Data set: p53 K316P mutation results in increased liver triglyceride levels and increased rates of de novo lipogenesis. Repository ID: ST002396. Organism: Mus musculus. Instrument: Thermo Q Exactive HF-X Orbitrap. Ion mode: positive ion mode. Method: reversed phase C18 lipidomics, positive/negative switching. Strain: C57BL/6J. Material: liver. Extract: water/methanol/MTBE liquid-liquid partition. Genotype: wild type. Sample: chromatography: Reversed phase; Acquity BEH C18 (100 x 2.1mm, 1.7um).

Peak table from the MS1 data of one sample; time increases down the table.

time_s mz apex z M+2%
280 1096.7928 6.4e5 - -
280 1186.8465 6.4e5 - -
280 636.2496 5.6e5 - -
282 975.3734 9.1e6 1 69
282 314.3415 5.6e6 1 -
282 1016.4003 1.9e6 1 70
282 532.4724 1.4e6 - -
282 646.2781 1.3e6 - -
282 1073.7510 1.2e6 1 -
282 754.6070 1.0e6 - -
282 449.3737 9.5e5 - -
282 290.2690 9.3e5 - -
282 1008.7409 9.1e5 - -
282 530.3795 8.7e5 - -
282 591.5077 8.5e5 - -
282 558.4880 8.0e5 - -
282 740.5908 7.4e5 - -
282 590.4983 7.3e5 - -
282 627.4709 7.3e5 - -
282 608.3235 7.1e5 - -
282 423.2309 6.5e5 - -
282 816.5374 6.1e5 - -
283 247.2419 2.6e7 1 -
283 546.3531 2.0e7 1 6
283 506.3606 1.1e7 1 6
283 240.2321 7.9e6 1 -
283 226.2165 7.2e6 1 -
283 562.3273 4.5e6 1 -
283 487.2795 4.4e6 1 -
283 1069.7167 4.1e6 1 14
283 240.2685 3.7e6 1 -
283 1571.0994 3.5e6 1 -
283 382.2037 3.5e6 - -
283 637.3400 2.1e6 1 -
283 1100.6470 1.4e6 1 -
283 624.2951 1.4e6 - -
283 1075.6966 1.2e6 - -
283 524.5885 8.8e5 - -
283 578.2903 8.0e5 - -
283 623.2886 8.0e5 - -
283 592.4928 7.8e5 - -
283 1052.7657 6.8e5 - -
283 934.5537 6.8e5 - -
283 336.3250 6.6e5 - -
285 304.2610 1.4e7 1 -
285 212.2009 5.4e6 1 -
285 653.2825 4.8e6 1 -
285 264.2685 2.5e6 - -
285 218.7125 2.1e6 - -
285 396.2560 1.3e6 - -
285 205.1952 1.0e6 - -
285 209.1899 9.0e5 - -
285 223.2055 8.2e5 - -
285 663.4744 7.0e5 - -
285 1194.9033 6.9e5 - -
285 1310.9870 6.5e5 - -
285 614.2656 6.1e5 - -
285 1078.8214 5.8e5 - -
286 288.2872 1.4e7 1 -
286 616.5128 1.9e6 - -
286 569.5598 1.4e6 - -
286 287.2862 1.2e6 - -
286 633.4915 1.0e6 - -
286 585.5335 7.6e5 - -
287 550.3869 5.6e6 1 -
287 768.6225 1.9e6 - -
287 730.5668 7.0e5 - -
289 459.3557 9.1e5 1 -
290 742.6066 7.4e5 1 -
293 611.4761 2.4e6 1 -
295 756.6221 8.9e5 1 -
295 461.2638 8.2e5 - -
295 766.6116 7.0e5 1 -
295 298.2741 6.6e5 - -
295 601.5487 6.1e5 - -
295 774.4912 5.7e5 - -
295 1140.8212 5.6e5 1 -
296 482.3243 1.8e7 1 4
296 617.5227 1.3e7 1 8
296 615.5074 6.6e6 - -
296 341.3050 5.3e6 1 -
296 504.3061 2.8e6 1 -
296 526.2887 1.5e6 1 -
296 310.3105 1.3e6 - -
296 464.3138 1.1e6 1 -
296 963.6416 8.2e5 1 -
296 619.3111 6.3e5 - -
296 437.1936 6.0e5 - -
298 308.2948 2.0e6 1 -
298 614.4743 1.5e6 - -
298 291.2682 7.4e5 - -
298 589.5668 6.4e5 1 -
299 637.3058 4.8e6 1 8
299 551.5513 3.6e6 1 7
299 629.4867 3.1e6 1 -
299 296.2948 3.0e6 1 -
299 770.6376 1.8e6 - -
299 769.6260 9.5e5 - -
299 918.5777 8.5e5 1 -
299 654.3322 8.5e5 1 -
300 473.3717 5.4e6 1 6
300 276.1572 6.4e5 - -
302 418.3294 2.2e6 1 -
302 451.3898 8.9e5 1 -
302 460.3767 7.9e5 - -
302 420.3836 6.8e5 1 -
302 386.3258 5.5e5 - -
318 462.3923 6.7e5 1 -
320 310.3105 1.1e6 1 -
321 296.2950 2.9e6 1 -
323 510.3925 2.3e6 1 -
324 538.3873 1.1e7 1 7
324 578.5163 8.5e5 1 -
325 645.4613 6.1e5 - -
328 635.4852 7.7e5 - -
341 632.4639 1.4e6 1 -
341 489.3133 6.5e5 - -
343 456.4049 7.1e6 1 -
344 482.4208 5.0e6 1 5
344 747.5342 5.8e5 2 -
347 638.5469 5.8e5 1 -
348 634.4802 1.5e6 - -
348 773.6006 6.6e5 1 -
348 725.5209 6.3e5 2 -
348 640.5620 5.5e5 1 -
350 618.5057 1.3e7 1 9
350 616.4906 1.3e7 1 -
350 560.5041 7.3e6 1 9
350 594.5099 1.6e6 1 -
351 250.1779 9.9e5 1 -
351 703.5085 8.9e5 - -
352 432.3451 2.1e6 1 -
353 576.4989 5.5e6 1 -
353 681.4947 6.4e5 2 -
355 312.3624 3.0e6 1 -
355 401.3416 1.1e6 1 -
356 228.1960 5.7e5 - -
358 567.5825 1.1e7 1 7
358 306.2766 1.3e6 - -
358 331.3294 1.1e6 - -
358 659.4821 8.0e5 2 -
358 573.5910 6.5e5 - -
359 325.3212 3.3e6 1 -
359 593.5983 2.9e6 1 11
359 344.3523 2.1e6 1 -
359 290.3029 1.9e6 1 -
359 507.3658 1.0e6 1 -
359 332.2925 7.8e5 - -
360 391.2845 2.6e6 - -
360 316.3187 1.0e6 1 -
360 788.6110 8.9e5 - -
362 310.3105 1.3e7 1 2
362 790.5571 7.8e5 1 -
362 293.2841 7.4e5 - -
362 637.4684 6.6e5 2 -
363 342.3732 1.1e6 1 -
363 619.6143 8.4e5 - -
363 817.5465 6.4e5 1 -
365 874.7861 1.0e7 1 -
365 872.7715 8.2e6 1 -
365 575.5039 5.8e6 - -
365 898.7865 4.4e6 1 -
365 601.5200 4.2e6 1 -
365 758.5701 4.1e6 - -
365 577.5217 3.8e6 - -
365 900.8013 3.8e6 1 -
365 603.5355 2.8e6 - -
365 896.7713 2.7e6 1 -
365 786.6007 2.3e6 - -
365 879.7422 2.3e6 1 -
365 902.8156 2.1e6 1 -
365 848.7706 2.1e6 1 -
365 877.7269 2.1e6 1 -
365 760.5819 1.7e6 - -
365 870.7572 1.5e6 1 -
365 922.7856 1.5e6 - -
365 881.7563 1.4e6 - -
365 920.7713 1.4e6 1 -
365 846.7556 1.4e6 1 -
365 600.5089 1.2e6 - -
365 924.8015 1.2e6 - -
365 850.7856 1.2e6 1 -
365 496.3404 1.2e6 - -
365 787.6170 1.1e6 - -
365 905.7572 1.0e6 - -
365 903.7434 1.0e6 1 -
365 855.7434 8.2e5 - -
365 573.4884 8.1e5 - -
365 551.5039 6.8e5 - -
365 549.4886 6.6e5 - -
366 552.4029 2.7e7 1 6
366 413.2665 1.5e7 1 4
366 574.3847 1.5e6 1 -
366 429.2406 1.3e6 1 -
366 578.4185 1.2e6 1 -
366 454.2930 6.9e5 1 -
366 392.2879 6.3e5 - -
371 1124.8259 7.8e5 1 -
372 621.3110 1.2e7 1 8
372 643.2930 4.9e6 1 7
372 722.4314 4.0e6 1 12
372 708.4158 3.4e6 1 10
372 659.2667 1.5e6 1 10
372 565.2483 1.4e6 1 -
372 684.3195 1.2e6 1 -
372 681.3672 1.1e6 - -
372 665.3487 7.2e5 - -
372 638.3377 6.6e5 1 -
374 312.3262 8.3e5 1 -
375 1080.7980 8.5e5 1 20
378 788.5444 9.3e5 - -
379 336.3262 1.1e6 1 -
379 597.4973 8.2e5 1 -
379 298.3106 7.5e5 1 -
379 1036.7732 7.5e5 1 -
383 618.5283 2.6e6 1 -
383 992.7470 8.5e5 1 13
383 633.4961 6.8e5 1 -
384 446.3609 2.5e6 1 -
387 948.7196 7.9e5 1 -
393 480.2785 9.1e5 1 -
396 352.3575 3.0e6 1 -
396 473.3186 8.6e5 1 -
396 860.6672 7.0e5 1 -
399 955.5702 7.7e5 1 27
400 298.3105 6.4e5 1 -
403 679.5483 5.8e5 1 -
404 758.5686 4.0e6 - -
404 898.7858 2.1e6 - -
404 786.6002 1.8e6 - -
404 760.5808 1.5e6 - -
404 896.7704 1.4e6 1 -
404 538.4235 1.4e6 1 -
404 901.8044 1.1e6 - -
404 870.7573 1.0e6 - -
404 922.7850 7.9e5 - -
404 496.3400 6.7e5 - -
404 524.3713 6.5e5 - -
405 838.4769 2.0e6 1 20
405 822.5033 1.3e6 1 17
405 904.6933 9.5e5 - -
405 772.6150 6.0e5 1 -
405 566.4188 5.5e5 1 -
413 460.4147 5.7e5 1 -
414 820.5492 9.1e5 1 -
417 822.4819 1.6e7 1 20
417 219.1744 9.7e6 1 -
417 806.5078 2.9e6 1 15
417 203.1432 1.7e6 1 -
417 798.5644 1.2e6 1 -
418 801.5524 9.5e6 1 16
418 828.5632 1.4e6 1 18
418 816.6415 7.3e5 - -
418 510.4525 7.0e5 1 -
418 784.5260 6.5e5 1 -
419 368.4253 1.7e7 1 4
419 484.4362 1.9e6 1 -
419 546.4496 1.4e6 1 -
419 411.3447 8.5e5 1 -
419 772.6541 6.3e5 1 -
419 506.4572 5.6e5 1 -
421 460.3762 1.8e6 1 -
421 661.4653 8.3e5 1 -
422 354.4094 5.6e6 1 4
425 874.7856 6.3e6 1 -
425 575.5037 5.8e6 1 -
425 872.7706 5.0e6 1 -
425 601.5195 4.5e6 1 -
425 577.5193 4.4e6 1 -
425 876.7991 3.4e6 1 19
425 599.5066 2.8e6 - -
425 900.8007 2.7e6 1 -
425 603.5350 2.7e6 1 -
425 898.7855 2.5e6 1 -
425 879.7414 2.2e6 1 -
425 896.7703 1.6e6 1 -
425 758.5676 1.6e6 - -
425 877.7256 1.5e6 1 -
425 902.8150 1.4e6 1 -
425 782.5678 1.4e6 - -
425 848.7699 1.3e6 - -
425 881.7558 1.2e6 - -
425 922.7849 1.1e6 1 -
425 573.4882 1.0e6 - -
425 870.7573 9.8e5 1 -
425 920.7689 8.7e5 1 -
425 903.7434 8.4e5 1 -
425 905.7555 8.4e5 - -
425 846.7556 8.3e5 1 -
425 551.5038 7.3e5 - -
425 895.7136 7.0e5 - -
425 924.8001 6.7e5 - -
425 855.7421 6.4e5 1 -
425 901.7267 6.0e5 - -
425 627.5347 5.9e5 - -
425 786.5999 5.9e5 - -
427 774.5638 1.6e6 1 -
427 772.5494 1.4e6 1 -
430 796.5485 8.7e5 1 -
432 340.3939 9.1e6 1 3
433 385.2738 2.3e7 1 3
433 889.4991 8.4e6 1 17
433 884.5439 7.0e6 1 16
433 867.5172 5.9e6 1 18
433 911.4813 3.5e6 1 17
433 849.5067 1.2e6 1 15
433 905.4712 1.1e6 1 17
433 816.5745 1.1e6 1 -
433 695.5034 8.5e5 1 -
433 927.4555 7.4e5 1 27
433 921.4356 6.2e5 1 38
434 840.5750 7.7e5 1 -
436 572.4656 6.3e5 1 -
436 367.3184 5.8e5 - -
436 442.3011 5.8e5 - -
437 326.3782 1.9e6 1 -
437 487.2312 7.7e5 - -
437 617.4927 7.2e5 - -
437 756.5546 6.6e5 1 -
439 327.2530 9.6e5 1 -
439 590.4754 7.8e5 1 -
439 804.5544 7.3e5 1 -
439 531.2577 7.1e5 1 -
439 266.1728 6.5e5 - -
440 338.3417 2.0e7 1 2
440 312.3260 3.8e6 1 -
440 370.4044 3.3e6 1 -
440 606.4494 2.0e6 1 -
440 675.6763 2.0e6 1 12
440 360.3237 1.4e6 1 -
440 321.3152 1.3e6 1 -
440 493.3501 1.1e6 1 -
440 344.3500 9.8e5 1 -
440 780.5538 7.6e5 1 -
440 602.4155 6.3e5 1 -
441 580.4339 7.7e6 1 8
441 441.2977 2.0e6 - -
441 598.4810 6.4e5 - -
446 772.5487 1.6e6 1 -
446 425.3601 7.8e5 - -
447 361.2737 1.8e6 1 -
447 865.4988 1.7e6 1 -
447 860.5444 1.1e6 1 -
447 887.4816 9.1e5 1 -
450 891.5146 6.7e5 1 -
451 387.2902 1.0e6 1 -
453 822.5646 4.1e6 1 -
453 826.5387 2.8e6 1 15
456 726.6114 1.4e6 1 -
456 480.2781 1.3e6 1 -
456 462.2672 7.7e5 - -
457 385.2737 9.4e6 1 -
457 337.2736 8.6e6 1 3
457 841.4989 7.2e6 1 15
457 819.5170 4.0e6 1 13
457 836.5436 3.9e6 1 17
457 863.4809 3.4e6 1 -
457 857.4709 1.0e6 1 -
457 647.5049 9.0e5 1 -
457 724.5964 6.9e5 1 -
457 421.3788 6.4e5 1 -
457 503.3710 5.8e5 - -
458 740.6274 2.2e6 1 14
458 801.5046 8.9e5 - -
458 849.7751 6.5e5 - -
458 879.4552 6.0e5 1 -
460 929.4467 5.7e6 1 28
460 770.6393 1.5e6 1 -
460 1016.5518 9.1e5 1 25
460 1030.5680 6.3e5 1 -
461 435.3947 2.4e6 1 -
461 738.6119 1.2e6 1 -
461 819.7664 6.4e5 1 -
463 754.6430 5.1e6 1 11
463 752.6278 2.3e6 1 -
466 780.5174 8.8e5 1 -
466 776.5756 8.4e5 1 -
466 455.3134 6.4e5 - -
467 784.4916 1.0e6 1 -
467 604.4607 5.9e5 - -
468 798.5644 2.4e6 1 -
468 726.5051 9.1e5 1 -
468 768.6589 8.6e5 1 -
470 886.5599 7.3e5 1 -
471 387.2897 1.8e6 1 -
471 361.2738 1.6e6 1 -
471 817.4992 1.4e6 1 -
471 653.4414 1.2e6 1 -
471 891.5151 9.9e5 1 -
471 776.5235 9.4e5 - -
471 869.5329 6.9e5 1 -
473 852.5542 8.5e6 1 17
473 839.4810 8.9e5 1 -
473 363.2897 8.0e5 - -
473 874.5368 7.4e5 1 -
473 812.5445 6.7e5 - -
473 867.5146 6.1e5 - -
474 592.4697 6.2e5 - -
477 548.4652 3.4e6 1 7
477 508.4728 1.8e6 1 -
